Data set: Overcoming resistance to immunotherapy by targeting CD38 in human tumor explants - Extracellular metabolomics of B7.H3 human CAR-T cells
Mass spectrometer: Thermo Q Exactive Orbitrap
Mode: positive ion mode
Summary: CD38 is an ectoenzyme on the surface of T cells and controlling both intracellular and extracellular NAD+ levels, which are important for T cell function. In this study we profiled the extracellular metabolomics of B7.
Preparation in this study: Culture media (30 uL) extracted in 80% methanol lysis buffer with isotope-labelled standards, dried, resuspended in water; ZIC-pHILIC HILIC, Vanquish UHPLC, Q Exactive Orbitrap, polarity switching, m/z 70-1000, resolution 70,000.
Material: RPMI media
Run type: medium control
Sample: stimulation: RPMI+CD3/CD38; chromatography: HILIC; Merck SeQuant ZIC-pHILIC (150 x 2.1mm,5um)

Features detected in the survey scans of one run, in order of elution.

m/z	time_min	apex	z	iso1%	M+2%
373.082	2.15	5.2e5	-	-	-
261.106	2.15	4.8e5	-	-	-
183.102	2.15	4.6e5	-	-	-
273.091	2.15	4.2e5	-	-	-
73.065	2.15	4.2e5	-	-	-
231.124	2.15	3.2e5	-	-	-
321.090	2.17	2.2e6	-	-	-
212.101	2.17	1.9e6	-	-	-
233.124	2.17	1.2e6	-	-	-
534.312	2.17	8.8e5	-	-	-
155.118	2.17	8.7e5	-	-	-
212.165	2.17	8.7e5	-	-	-
165.112	2.17	6.7e5	-	-	-
255.050	2.17	5.5e5	-	-	-
260.113	2.17	5.3e5	-	-	-
326.198	2.17	5.2e5	-	-	-
86.096	2.17	4.8e5	-	-	-
293.149	2.17	4.5e5	-	-	-
267.159	2.17	4.5e5	-	-	-
255.106	2.17	4.1e5	-	-	-
193.134	2.17	4.0e5	-	-	-
152.107	2.17	3.7e5	-	-	-
229.082	2.17	3.4e5	-	-	-
430.265	2.17	3.3e5	-	-	-
498.288	2.17	3.0e5	-	-	-
225.123	2.17	2.6e5	-	-	-
446.260	2.19	2.7e6	-	-	-
236.166	2.19	1.7e6	-	-	-
490.286	2.19	1.6e6	-	-	-
229.155	2.19	1.2e6	-	-	-
466.316	2.19	1.2e6	-	-	-
156.138	2.19	1.1e6	-	-	-
305.157	2.19	9.4e5	-	-	-
316.175	2.19	9.0e5	-	-	-
302.233	2.19	8.3e5	-	-	-
179.128	2.19	7.8e5	-	-	-
197.128	2.19	7.5e5	-	-	-
198.113	2.19	6.6e5	-	-	-
237.160	2.19	6.5e5	-	-	-
168.138	2.19	5.9e5	-	-	-
298.056	2.19	5.7e5	-	-	-
368.127	2.19	5.5e5	-	-	-
235.133	2.19	5.3e5	-	-	-
220.043	2.19	5.1e5	-	-	-
297.102	2.19	5.1e5	-	-	-
314.233	2.19	5.1e5	-	-	-
271.165	2.19	5.0e5	-	-	-
235.170	2.19	4.8e5	-	-	-
161.092	2.19	4.8e5	-	-	-
500.185	2.19	4.7e5	-	-	-
403.123	2.19	4.7e5	-	-	-
225.087	2.19	4.3e5	-	-	-
129.055	2.19	4.3e5	-	-	-
154.123	2.19	4.2e5	-	-	-
235.054	2.19	4.0e5	-	-	-
208.061	2.19	4.0e5	-	-	-
126.091	2.19	4.0e5	-	-	-
198.149	2.19	3.9e5	-	-	-
265.129	2.19	3.9e5	-	-	-
107.070	2.19	3.6e5	-	-	-
486.083	2.19	3.4e5	-	-	-
315.133	2.19	3.4e5	-	-	-
193.108	2.19	3.0e5	-	-	-
250.107	2.19	3.0e5	-	-	-
279.134	2.19	2.8e5	-	-	-
237.149	2.19	2.7e5	-	-	-
321.131	2.21	3.0e6	1	15	-
402.233	2.21	2.9e6	-	-	-
466.201	2.21	2.8e6	1	29	-
545.207	2.21	2.8e6	1	24	-
274.107	2.21	2.2e6	1	17	-
253.165	2.21	2.1e6	-	-	-
281.095	2.21	1.6e6	-	-	-
183.077	2.21	1.4e6	-	-	-
288.217	2.21	1.3e6	-	-	-
566.136	2.21	1.3e6	1	26	-
193.097	2.21	1.1e6	-	-	-
147.102	2.21	1.1e6	-	-	-
116.071	2.21	1.1e6	-	-	-
261.131	2.21	1.1e6	-	-	-
199.149	2.21	9.7e5	-	-	-
262.151	2.21	9.4e5	-	-	-
216.123	2.21	8.5e5	-	-	-
347.103	2.21	8.2e5	-	-	-
222.113	2.21	7.9e5	-	-	-
284.133	2.21	7.9e5	-	-	-
161.117	2.21	7.7e5	-	-	-
107.086	2.21	7.6e5	-	-	-
420.149	2.21	7.5e5	-	-	-
275.139	2.21	7.4e5	-	-	-
631.243	2.21	6.4e5	-	-	-
167.107	2.21	6.3e5	-	-	-
291.134	2.21	6.1e5	-	-	-
311.206	2.21	6.1e5	-	-	-
390.089	2.21	5.1e5	-	-	-
301.118	2.21	5.1e5	-	-	-
193.156	2.21	4.8e5	-	-	-
300.216	2.21	4.7e5	-	-	-
147.065	2.21	4.6e5	-	-	-
255.159	2.21	4.1e5	-	-	-
385.243	2.21	3.9e5	-	-	-
218.156	2.21	3.9e5	-	-	-
105.070	2.21	3.7e5	-	-	-
140.107	2.21	3.5e5	-	-	-
166.086	2.21	2.7e5	-	-	-
104.071	2.23	2.0e6	-	-	-
73.076	2.23	1.1e6	-	-	-
256.131	2.23	9.0e5	-	-	-
476.093	2.23	8.8e5	-	-	-
162.076	2.23	7.0e5	-	-	-
227.103	2.23	6.9e5	-	-	-
333.189	2.23	4.3e5	-	-	-
383.226	2.23	4.0e5	-	-	-
117.102	2.23	3.7e5	-	-	-
275.147	2.25	2.0e6	-	-	-
260.139	2.25	1.5e6	-	-	-
358.207	2.25	1.2e6	1	15	-
341.171	2.25	9.7e5	-	-	-
274.201	2.25	7.2e5	-	-	-
128.107	2.25	6.6e5	-	-	-
151.087	2.25	6.5e5	-	-	-
187.144	2.25	4.6e5	-	-	-
261.069	2.25	3.1e5	-	-	-
165.102	2.25	2.9e5	-	-	-
194.085	2.27	6.1e5	-	-	-
158.081	2.27	5.4e5	-	-	-
266.196	2.27	5.2e5	-	-	-
153.102	2.27	4.4e5	-	-	-
132.102	2.29	2.1e6	-	-	-
274.092	2.29	1.1e6	-	-	-
194.118	2.29	6.5e5	-	-	-
123.040	2.29	5.3e5	-	-	-
152.047	2.29	5.2e5	-	-	-
244.082	2.29	4.2e5	-	-	-
227.139	2.29	4.0e5	-	-	-
279.097	2.29	2.7e5	-	-	-
310.222	2.29	2.6e5	-	-	-
137.071	2.31	2.8e6	1	6	-
212.149	2.31	1.6e6	-	-	-
88.076	2.31	1.2e6	-	-	-
214.091	2.31	1.0e6	-	-	-
166.050	2.31	9.8e5	-	-	-
177.112	2.31	7.9e5	-	-	-
234.077	2.31	7.9e5	-	-	-
186.113	2.31	6.8e5	-	-	-
139.123	2.31	5.6e5	-	-	-
125.107	2.31	3.7e5	-	-	-
145.076	2.31	3.3e5	-	-	-
148.039	2.31	3.0e5	-	-	-
159.113	2.31	2.6e5	-	-	-
159.092	2.33	9.4e5	-	-	-
174.113	2.33	5.9e5	-	-	-
200.056	2.33	4.8e5	-	-	-
133.076	2.33	2.8e5	-	-	-
146.060	2.35	5.3e5	-	-	-
250.119	2.37	1.1e6	-	-	-
274.128	2.37	4.0e5	-	-	-
184.097	2.38	4.5e5	-	-	-
217.105	2.40	1.9e6	1	9	-
213.087	2.40	1.5e6	-	-	-
144.048	2.40	1.5e6	-	-	-
73.076	2.40	1.4e6	-	-	-
98.071	2.40	1.3e6	-	-	-
142.061	2.40	8.5e5	-	-	-
169.134	2.40	8.0e5	-	-	-
85.040	2.40	6.9e5	-	-	-
196.097	2.40	4.5e5	-	-	-
139.087	2.40	4.4e5	-	-	-
268.148	2.40	4.2e5	-	-	-
208.108	2.40	2.7e5	-	-	-
121.076	2.42	6.8e5	-	-	-
154.050	2.42	5.6e5	-	-	-
173.129	2.42	5.1e5	-	-	-
283.030	2.42	3.6e5	-	-	-
384.129	2.44	7.9e5	1	21	-
175.119	2.46	5.6e5	-	-	-
142.050	2.46	5.5e5	-	-	-
136.063	2.46	5.4e5	-	-	-
144.066	2.46	4.6e5	-	-	-
124.043	2.46	3.9e5	-	-	-
160.076	2.46	3.5e5	-	-	-
153.035	2.46	3.3e5	-	-	-
168.066	2.48	1.1e6	-	-	-
104.107	2.48	9.9e5	-	-	-
214.107	2.48	8.0e5	-	-	-
124.076	2.48	7.9e5	-	-	-
172.097	2.48	5.6e5	-	-	-
166.053	2.48	2.9e5	-	-	-
198.053	2.52	2.5e6	1	5	-
145.050	2.52	2.8e5	-	-	-
222.053	2.54	2.7e6	1	8	-
169.097	2.54	1.5e6	1	8	-
73.076	2.56	2.8e6	-	-	-
98.071	2.56	1.7e6	-	-	-
138.066	2.56	1.7e6	-	-	-
260.186	2.56	1.2e6	-	-	-
137.082	2.56	8.9e5	-	-	-
101.071	2.56	8.0e5	-	-	-
125.082	2.56	7.3e5	-	-	-
138.091	2.56	6.9e5	-	-	-
114.066	2.56	6.2e5	-	-	-
127.087	2.56	6.1e5	-	-	-
117.066	2.56	5.5e5	-	-	-
220.082	2.56	4.6e5	-	-	-
115.087	2.56	4.3e5	-	-	-
163.098	2.56	4.1e5	-	-	-
149.082	2.56	4.0e5	-	-	-
130.098	2.56	3.0e5	-	-	-
280.102	2.56	3.0e5	-	-	-
175.087	2.58	5.0e5	-	-	-
257.063	2.58	4.8e5	-	-	-
157.072	2.58	4.7e5	-	-	-
194.078	2.58	3.6e5	-	-	-
84.064	2.58	2.8e5	-	-	-
243.106	2.60	6.1e5	-	-	-
243.088	2.60	5.0e5	-	-	-
271.042	2.60	4.8e5	-	-	-
155.107	2.60	4.7e5	-	-	-
169.076	2.60	3.6e5	-	-	-
125.071	2.64	1.9e6	1	7	-
130.086	2.64	1.7e6	-	-	-
127.050	2.64	8.9e5	-	-	-
188.128	2.64	4.8e5	-	-	-
89.060	2.66	2.3e6	-	-	-
116.017	2.66	1.6e6	-	-	-
147.055	2.66	8.7e5	-	-	-
183.113	2.66	5.4e5	-	-	-
110.060	2.66	4.2e5	-	-	-
230.066	2.68	4.3e5	-	-	-
145.097	2.68	3.6e5	-	-	-
262.129	2.68	2.7e5	-	-	-
91.054	2.70	1.3e6	-	-	-
98.071	2.70	9.3e5	-	-	-
73.076	2.70	8.6e5	-	-	-
133.086	2.70	8.6e5	-	-	-
140.082	2.70	6.8e5	-	-	-
128.954	2.70	6.4e5	-	-	-
101.071	2.70	5.7e5	-	-	-
137.082	2.70	5.5e5	-	-	-
97.076	2.70	4.8e5	-	-	-
170.093	2.70	3.2e5	-	-	-
87.055	2.70	2.7e5	-	-	-
194.072	2.70	2.7e5	-	-	-
173.079	2.71	2.1e6	1	8	-
152.100	2.71	1.7e6	-	-	-
323.106	2.71	9.1e5	1	18	-
157.170	2.71	7.7e5	-	-	-
208.097	2.71	7.1e5	-	-	-
182.045	2.71	6.9e5	-	-	-
256.082	2.71	5.8e5	-	-	-
131.082	2.71	4.1e5	-	-	-
283.093	2.71	3.3e5	-	-	-
266.114	2.71	2.8e5	-	-	-
260.077	2.71	2.7e5	-	-	-
76.039	2.73	1.8e6	-	-	-
171.077	2.73	1.2e6	-	-	-
158.154	2.73	9.2e5	-	-	-
146.045	2.73	7.7e5	-	-	-
537.152	2.73	7.4e5	1	25	-
269.138	2.73	5.7e5	-	-	-
124.063	2.73	5.7e5	-	-	-
198.076	2.73	5.0e5	-	-	-
216.063	2.73	4.7e5	-	-	-
197.092	2.73	4.3e5	-	-	-
153.066	2.73	3.9e5	-	-	-
215.103	2.75	4.7e5	-	-	-
258.080	2.75	4.4e5	-	-	-
210.076	2.75	4.2e5	-	-	-
199.072	2.75	3.9e5	-	-	-
238.045	2.75	3.2e5	-	-	-
345.088	2.75	3.1e5	-	-	-
313.118	2.75	2.7e5	-	-	-
228.087	2.77	7.4e5	-	-	-
205.097	2.77	3.2e5	-	-	-
86.060	2.81	1.0e6	-	-	-
250.092	2.81	3.8e5	-	-	-
181.109	2.83	1.5e6	-	-	-
187.060	2.83	1.4e6	1	10	-
111.055	2.83	1.2e6	-	-	-
161.071	2.83	9.7e5	-	-	-
257.150	2.83	2.6e5	-	-	-
288.087	2.85	3.0e6	-	-	-
170.045	2.85	6.8e5	-	-	-
154.098	2.85	6.4e5	-	-	-
206.066	2.85	3.7e5	-	-	-
160.097	2.85	3.2e5	-	-	-
228.048	2.85	2.8e5	-	-	-
279.091	2.87	7.7e5	-	-	-
188.056	2.87	4.9e5	-	-	-
212.056	2.87	4.6e5	-	-	-
232.082	2.89	1.2e6	1	13	-
190.098	2.89	7.2e5	-	-	-
227.066	2.89	7.0e5	-	-	-
252.108	2.89	5.0e5	-	-	-
244.082	2.89	4.6e5	-	-	-
273.108	2.89	4.4e5	-	-	-
157.050	2.89	3.4e5	-	-	-
102.091	2.89	3.4e5	-	-	-
254.064	2.89	2.9e5	-	-	-
289.090	2.91	5.3e5	-	-	-
225.087	2.91	5.1e5	-	-	-
277.064	2.91	4.0e5	-	-	-
120.066	2.93	1.3e6	-	-	-
157.061	2.93	1.2e6	-	-	-
85.076	2.93	3.1e5	-	-	-
105.034	2.95	2.4e6	-	-	-
135.085	2.95	6.9e5	-	-	-
89.071	2.95	4.3e5	-	-	-
128.051	2.95	3.4e5	-	-	-
217.071	2.95	3.3e5	-	-	-
146.060	2.97	2.7e6	-	-	-
118.065	2.97	1.8e6	-	-	-
226.108	2.97	1.3e6	-	-	-
74.060	2.97	8.8e5	-	-	-
123.047	2.97	6.5e5	-	-	-
289.118	2.97	5.1e5	-	-	-
123.045	2.97	4.9e5	-	-	-
235.119	2.97	3.7e5	-	-	-
201.124	2.97	3.7e5	-	-	-
84.045	2.97	3.5e5	-	-	-
168.102	2.97	3.0e5	-	-	-
181.061	2.97	2.9e5	-	-	-
331.140	2.97	2.6e5	-	-	-
242.223	2.99	7.4e5	-	-	-
167.118	2.99	2.8e5	-	-	-
447.120	2.99	2.7e5	-	-	-
174.055	3.01	2.1e6	1	11	-
79.042	3.01	7.8e5	-	-	-
297.154	3.01	5.7e5	-	-	-
237.134	3.01	5.6e5	-	-	-
227.055	3.01	3.7e5	-	-	-
224.030	3.01	3.2e5	-	-	-
119.061	3.02	2.4e6	-	-	-
164.082	3.02	1.1e6	-	-	-
80.049	3.02	7.4e5	-	-	-
438.206	3.02	3.6e5	-	-	-
181.069	3.02	3.5e5	-	-	-
272.186	3.02	2.7e5	-	-	-
106.037	3.02	2.7e5	-	-	-
314.181	3.04	1.3e6	-	-	-
97.040	3.04	1.2e6	-	-	-
203.082	3.04	5.8e5	-	-	-
78.034	3.04	3.5e5	-	-	-
138.055	3.06	8.4e5	-	-	-
180.077	3.06	3.4e5	-	-	-
242.284	3.06	3.1e5	-	-	-
184.206	3.06	2.7e5	-	-	-
123.091	3.08	1.6e6	-	-	-
123.067	3.08	5.1e5	-	-	-
235.081	3.08	2.9e5	-	-	-
228.269	3.10	2.2e6	1	15	-
139.098	3.10	7.7e5	-	-	-
288.108	3.10	5.2e5	-	-	-
141.102	3.10	4.5e5	-	-	-
115.050	3.10	3.7e5	-	-	-
125.056	3.10	3.7e5	-	-	-
206.085	3.10	3.4e5	-	-	-
185.071	3.10	2.8e5	-	-	-
123.036	3.10	2.6e5	-	-	-
140.082	3.12	2.1e6	-	-	-
176.118	3.12	1.3e6	-	-	-
201.087	3.12	7.7e5	-	-	-
322.140	3.12	6.6e5	-	-	-
282.120	3.12	6.5e5	-	-	-
97.076	3.12	5.7e5	-	-	-
242.102	3.12	5.2e5	-	-	-
283.122	3.12	3.9e5	-	-	-
239.149	3.12	3.4e5	-	-	-
290.069	3.12	3.2e5	-	-	-
167.086	3.12	2.8e5	-	-	-
261.131	3.14	7.8e5	-	-	-
168.090	3.14	6.6e5	-	-	-
150.058	3.14	6.5e5	-	-	-
187.225	3.14	5.9e5	-	-	-
172.116	3.14	4.9e5	-	-	-
199.108	3.14	2.9e5	-	-	-
753.083	3.14	2.7e5	-	-	-
141.066	3.16	1.2e6	-	-	-
246.097	3.16	9.2e5	-	-	-
229.119	3.16	3.8e5	-	-	-
188.071	3.16	3.0e5	-	-	-
415.002	3.16	2.9e5	-	-	-
159.092	3.16	2.6e5	-	-	-
136.087	3.18	1.4e6	-	-	-
399.027	3.18	1.2e6	1	21	-
264.108	3.18	1.1e6	1	15	-
201.102	3.18	2.9e5	-	-	-
102.055	3.20	2.9e6	1	4	-
113.071	3.20	2.1e6	-	-	-
144.982	3.20	1.8e6	-	-	-
247.108	3.20	1.6e6	-	-	-
238.107	3.20	1.3e6	1	14	-
234.097	3.20	1.3e6	1	11	-
330.166	3.20	1.1e6	1	23	-
248.113	3.20	9.4e5	-	-	-
146.980	3.20	8.2e5	-	-	-
377.045	3.20	6.6e5	-	-	-
200.056	3.20	6.2e5	-	-	-
245.113	3.20	5.7e5	-	-	-
393.019	3.20	5.2e5	-	-	-
